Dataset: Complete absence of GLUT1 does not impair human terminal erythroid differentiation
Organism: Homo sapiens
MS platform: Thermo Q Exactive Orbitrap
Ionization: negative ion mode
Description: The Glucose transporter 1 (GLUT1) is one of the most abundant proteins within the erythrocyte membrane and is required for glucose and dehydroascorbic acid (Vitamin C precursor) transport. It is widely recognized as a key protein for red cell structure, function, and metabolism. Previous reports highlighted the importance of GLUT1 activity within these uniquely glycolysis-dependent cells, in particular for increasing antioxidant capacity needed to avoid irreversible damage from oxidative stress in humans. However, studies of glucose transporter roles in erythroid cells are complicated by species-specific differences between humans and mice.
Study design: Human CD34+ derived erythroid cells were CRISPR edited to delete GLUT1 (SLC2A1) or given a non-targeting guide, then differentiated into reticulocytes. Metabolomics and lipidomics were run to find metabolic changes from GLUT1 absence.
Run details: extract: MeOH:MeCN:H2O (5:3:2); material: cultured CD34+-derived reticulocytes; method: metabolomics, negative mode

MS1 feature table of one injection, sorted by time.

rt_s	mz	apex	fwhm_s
261	107.024	1.4e3	5
261	254.865	1.3e3	4
262	298.047	2.1e3	15
262	110.035	1.7e3	15
262	236.992	1.7e3	3
262	186.929	1.2e3	5
263	90.008	1.9e3	9
263	139.909	1.9e3	5
263	350.870	1.8e3	9
263	180.951	1.7e3	4
263	118.941	1.5e3	11
264	190.888	1.4e3	3
264	242.867	1.5e3	18
264	119.034	1.4e3	5
264	317.890	1.3e3	5
265	177.888	1.5e3	3
265	131.016	1.4e3	7
265	146.960	1.4e3	4
265	158.892	1.1e4	5
265	122.023	6.7e3	5
265	140.985	2.6e3	4
265	141.018	2.2e3	8
265	158.924	1.9e3	15
265	115.002	1.9e3	12
265	320.862	1.7e3	11
265	199.097	1.6e3	4
265	209.849	1.5e3	6
265	288.932	1.4e3	6
265	187.133	1.3e3	7
266	116.961	1.7e3	6
266	114.979	1.5e3	7
266	139.002	1.5e3	7
266	116.078	1.5e3	16
266	269.861	4.3e3	35
266	114.055	1.7e3	3
266	194.876	1.5e3	10
266	668.142	1.4e3	13
267	354.961	1.5e3	9
267	330.917	1.3e3	4
267	107.024	1.7e3	5
267	164.034	1.6e3	5
267	154.974	1.5e3	9
267	150.055	1.3e3	3
267	189.030	1.2e3	4
268	136.050	1.9e3	6
268	182.861	1.7e3	14
268	202.952	2.1e3	17
268	103.002	1.8e3	9
268	186.063	1.7e3	12
268	448.004	1.6e3	3
268	241.870	1.4e3	12
269	115.075	1.7e4	24
269	118.925	8.2e3	5
269	271.861	3.7e3	6
269	176.858	2.2e3	5
269	237.091	2.0e3	12
269	158.938	1.7e3	22
269	211.133	1.6e3	20
269	227.165	1.6e3	34
269	143.034	1.5e3	5
269	96.987	1.4e3	13
269	240.064	2.3e3	9
269	201.112	1.8e3	8
269	177.888	1.5e3	8
269	344.856	1.5e3	3
270	158.892	1.0e4	5
270	231.175	2.3e3	17
270	246.890	2.2e3	22
270	134.035	1.9e3	5
270	133.013	1.7e3	12
270	99.044	1.6e3	11
270	122.023	5.3e3	7
270	228.030	2.4e3	26
270	174.991	2.2e3	11
270	125.023	2.0e3	9
270	200.173	1.8e3	7
270	197.957	1.7e3	13
270	179.859	1.6e3	7
270	156.943	1.4e3	7
270	156.924	1.2e3	6
271	730.179	2.5e3	17
271	157.920	1.9e3	28
271	200.888	1.3e3	11
271	217.853	1.3e3	6
272	157.086	2.5e4	12
272	156.894	2.1e4	17
272	158.892	1.2e4	3
272	250.144	2.2e3	11
272	200.944	2.1e3	11
272	176.894	2.1e3	16
272	684.173	1.8e3	11
272	150.008	1.5e3	11
272	125.059	1.5e3	12
272	300.953	1.5e3	8
272	241.062	1.5e3	20
272	416.842	1.5e3	5
272	138.940	1.3e3	11
272	176.883	1.3e3	11
272	178.978	1.9e3	27
272	350.838	1.6e3	4
273	266.941	2.2e3	7
273	640.128	1.9e3	8
273	581.140	1.7e3	6
273	209.849	1.6e3	9
273	110.034	1.3e3	9
273	523.080	1.3e3	4
273	199.097	2.1e3	6
273	236.992	1.8e3	12
273	274.880	1.8e3	10
273	158.943	1.3e3	5
274	97.039	1.5e3	9
274	179.859	1.4e3	3
275	221.121	2.1e3	18
275	180.951	1.9e3	13
275	207.897	1.5e3	6
275	804.107	1.5e3	6
275	150.055	1.5e3	11
275	172.928	1.4e3	4
275	150.946	1.4e3	3
275	239.077	2.1e3	15
275	216.017	1.9e3	5
275	167.070	1.3e3	5
276	125.023	1.6e3	5
276	463.113	2.3e3	25
276	140.034	2.1e3	24
276	114.055	2.0e3	22
276	671.099	1.8e3	4
276	113.059	1.8e3	16
276	144.922	1.6e3	3
276	135.049	1.3e3	4
276	180.889	1.3e3	6
276	103.002	1.2e3	4
277	201.112	1.9e3	4
277	362.891	1.6e3	26
277	152.034	1.5e3	4
277	126.055	1.3e3	4
277	187.013	1.2e3	7
278	158.892	1.1e4	5
278	140.985	3.1e3	9
278	124.982	1.6e3	4
278	136.050	1.4e3	5
278	200.944	1.3e3	4
278	685.171	1.2e3	5
278	326.878	2.0e3	10
278	304.940	1.4e3	11
278	163.022	1.4e3	14
278	210.917	1.4e3	16
278	256.865	1.3e3	11
279	416.899	1.7e3	5
279	141.054	1.6e3	3
279	259.853	1.3e3	4
279	168.998	2.3e3	9
279	83.049	2.0e3	35
279	216.054	2.0e3	9
279	198.896	1.8e3	18
279	210.848	1.7e3	20
279	254.865	1.3e3	7
280	158.892	1.1e4	3
280	90.970	1.6e3	14
280	119.034	2.2e3	6
280	118.941	1.9e3	7
281	84.989	3.1e4	4
281	139.909	1.7e3	17
281	282.958	1.5e3	5
281	180.989	1.5e3	4
281	184.985	1.2e3	5
282	378.922	1.6e3	10
282	893.158	1.3e3	4
282	118.925	9.2e3	5
282	156.954	3.8e3	5
282	136.898	2.2e3	6
282	133.013	2.0e3	7
282	206.850	1.6e3	14
282	150.066	1.5e3	4
282	805.106	1.3e3	7
282	96.983	1.3e3	4
282	209.004	1.2e3	8
282	96.921	1.2e3	3
283	138.018	1.0e4	13
283	747.136	2.7e3	38
283	818.158	1.7e3	3
283	258.921	1.7e3	17
283	116.961	1.3e3	3
283	240.064	3.3e3	2
283	668.142	1.7e3	6
283	350.870	1.5e3	15
283	350.838	1.5e3	8
283	445.084	1.4e3	7
284	97.039	2.0e3	18
284	150.008	1.5e3	11
284	269.249	1.5e3	13
284	69.008	1.5e3	10
284	508.122	1.3e3	7
284	158.892	1.0e4	11
284	230.045	1.9e3	14
284	200.944	1.6e3	8
284	266.942	1.5e3	11
284	153.091	1.5e3	19
284	187.133	1.4e3	4
285	169.122	2.1e3	16
